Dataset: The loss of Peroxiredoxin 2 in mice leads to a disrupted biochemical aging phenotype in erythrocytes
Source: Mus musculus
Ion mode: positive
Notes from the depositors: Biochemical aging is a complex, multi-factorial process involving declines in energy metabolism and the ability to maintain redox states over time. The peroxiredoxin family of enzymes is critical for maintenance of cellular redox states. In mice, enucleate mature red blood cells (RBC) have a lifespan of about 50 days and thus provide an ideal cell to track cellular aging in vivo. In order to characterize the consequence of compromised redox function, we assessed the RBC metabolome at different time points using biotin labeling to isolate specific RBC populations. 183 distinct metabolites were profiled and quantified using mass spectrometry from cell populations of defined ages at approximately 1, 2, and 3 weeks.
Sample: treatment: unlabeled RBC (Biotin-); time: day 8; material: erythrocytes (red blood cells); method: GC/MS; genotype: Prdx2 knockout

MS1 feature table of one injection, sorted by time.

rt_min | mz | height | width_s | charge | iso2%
14.47 | 357.2 | 7.8e4 | 2 | 1 | -
14.47 | 340.0 | 8.1e4 | 2 | - | -
14.48 | 205.1 | 2.1e5 | 7 | - | -
14.49 | 329.1 | 7.9e4 | 2 | - | -
14.49 | 71.9 | 1.2e5 | 1 | - | -
14.49 | 162.9 | 8.3e4 | 1 | - | -
14.49 | 250.4 | 7.4e4 | 2 | - | -
14.50 | 119.1 | 1.3e5 | 1 | - | -
14.51 | 93.1 | 9.3e4 | 2 | - | -
14.51 | 503.3 | 7.2e4 | 1 | - | -
14.51 | 146.2 | 1.0e5 | 3 | - | -
14.52 | 205.4 | 1.3e5 | 2 | - | -
14.52 | 328.9 | 8.5e4 | 2 | - | -
14.52 | 339.2 | 8.2e4 | 1 | - | -
14.52 | 280.2 | 1.3e5 | 2 | - | -
14.52 | 279.1 | 1.0e5 | 1 | - | -
14.52 | 118.6 | 6.7e4 | 1 | - | -
14.53 | 211.2 | 7.0e4 | 1 | - | -
14.53 | 266.2 | 1.1e5 | 2 | - | -
14.53 | 253.1 | 1.0e5 | 1 | - | -
14.53 | 211.0 | 9.1e4 | 1 | - | -
14.54 | 115.1 | 1.0e5 | 2 | - | -
14.54 | 129.0 | 9.8e4 | 2 | - | -
14.54 | 162.5 | 6.8e4 | 2 | - | -
14.55 | 176.4 | 9.2e4 | 2 | - | -
14.55 | 250.4 | 8.1e4 | 2 | - | -
14.55 | 254.2 | 6.9e4 | 1 | - | -
14.56 | 190.2 | 1.1e5 | 5 | - | -
14.56 | 251.1 | 1.5e5 | 2 | - | -
14.56 | 195.1 | 1.3e5 | 2 | - | -
14.56 | 203.2 | 1.2e5 | 2 | - | -
14.56 | 145.3 | 9.6e4 | 2 | - | -
14.56 | 210.2 | 9.6e4 | 2 | - | -
14.57 | 400.4 | 6.9e4 | 1 | - | -
14.57 | 97.1 | 8.0e4 | 3 | - | -
14.57 | 132.1 | 7.3e4 | 1 | - | -
14.58 | 115.2 | 8.0e4 | 2 | - | -
14.59 | 72.0 | 1.8e5 | 3 | - | -
14.59 | 301.2 | 8.5e4 | 1 | - | -
14.60 | 339.8 | 6.7e4 | 3 | - | -
14.60 | 211.2 | 6.7e4 | 2 | - | -
14.60 | 177.3 | 1.2e5 | 2 | - | -
14.61 | 415.2 | 1.3e5 | 1 | - | -
14.61 | 133.6 | 6.7e4 | 3 | - | -
14.61 | 220.8 | 1.5e5 | 2 | - | -
14.61 | 328.0 | 8.8e4 | 5 | - | -
14.62 | 328.2 | 9.2e4 | 3 | - | -
14.62 | 145.9 | 7.5e4 | 2 | - | -
14.62 | 121.2 | 7.4e4 | 1 | - | -
14.62 | 250.1 | 6.8e4 | 1 | - | -
14.63 | 248.6 | 7.5e4 | 2 | - | -
14.63 | 252.1 | 8.8e4 | 2 | - | -
14.63 | 279.7 | 7.8e4 | 2 | - | -
14.64 | 295.0 | 8.0e4 | 3 | - | -
14.64 | 266.1 | 7.4e4 | 6 | - | -
14.64 | 429.1 | 2.3e5 | 8 | 1 | -
14.65 | 220.3 | 1.4e5 | 2 | - | -
14.65 | 132.2 | 1.2e5 | 2 | - | -
14.65 | 219.0 | 1.1e5 | 3 | - | -
14.65 | 176.1 | 8.9e4 | 2 | - | -
14.65 | 70.7 | 8.3e4 | 2 | - | -
14.66 | 134.1 | 2.4e5 | 1 | - | -
14.66 | 118.3 | 1.5e5 | 1 | - | -
14.66 | 105.1 | 1.3e5 | 1 | - | -
14.66 | 81.1 | 1.1e5 | 1 | - | -
14.66 | 203.2 | 1.0e5 | 2 | - | -
14.66 | 189.0 | 9.5e4 | 1 | - | -
14.66 | 189.7 | 9.0e4 | 2 | - | -
14.66 | 116.1 | 8.6e4 | 1 | - | -
14.66 | 217.1 | 8.0e4 | 1 | - | -
14.66 | 79.1 | 7.4e4 | 2 | - | -
14.66 | 178.9 | 7.3e4 | 1 | - | -
14.66 | 353.2 | 6.6e4 | 2 | - | -
14.66 | 129.0 | 8.5e4 | 3 | - | -
14.66 | 343.5 | 8.2e4 | 3 | - | -
14.67 | 190.1 | 1.4e5 | 2 | - | -
14.67 | 253.1 | 1.2e5 | 1 | - | -
14.67 | 251.0 | 1.1e5 | 2 | - | -
14.67 | 71.4 | 7.4e4 | 3 | - | -
14.68 | 428.5 | 8.0e4 | 1 | - | -
14.69 | 220.9 | 1.4e5 | 2 | - | -
14.69 | 426.9 | 7.6e4 | 2 | - | -
14.71 | 192.1 | 2.6e5 | 1 | - | -
14.71 | 237.3 | 7.6e4 | 3 | - | -
14.72 | 449.5 | 3.1e5 | 2 | - | -
14.72 | 356.9 | 1.7e5 | 3 | - | -
14.72 | 277.4 | 1.3e5 | 2 | - | -
14.72 | 463.6 | 1.2e5 | 2 | - | -
14.72 | 266.2 | 1.1e5 | 2 | - | -
14.72 | 156.8 | 8.3e4 | 1 | - | -
14.72 | 344.7 | 8.2e4 | 2 | - | -
14.72 | 98.1 | 2.7e5 | 2 | - | -
14.72 | 114.1 | 2.6e5 | 1 | - | -
14.72 | 84.2 | 2.6e5 | 2 | - | -
14.72 | 86.2 | 2.5e5 | 2 | - | -
14.72 | 235.3 | 2.4e5 | 2 | - | -
14.72 | 356.2 | 1.8e5 | 2 | - | -
14.72 | 448.6 | 1.8e5 | 1 | - | -
14.72 | 100.1 | 1.6e5 | 2 | - | -
14.72 | 372.0 | 1.6e5 | 1 | - | -
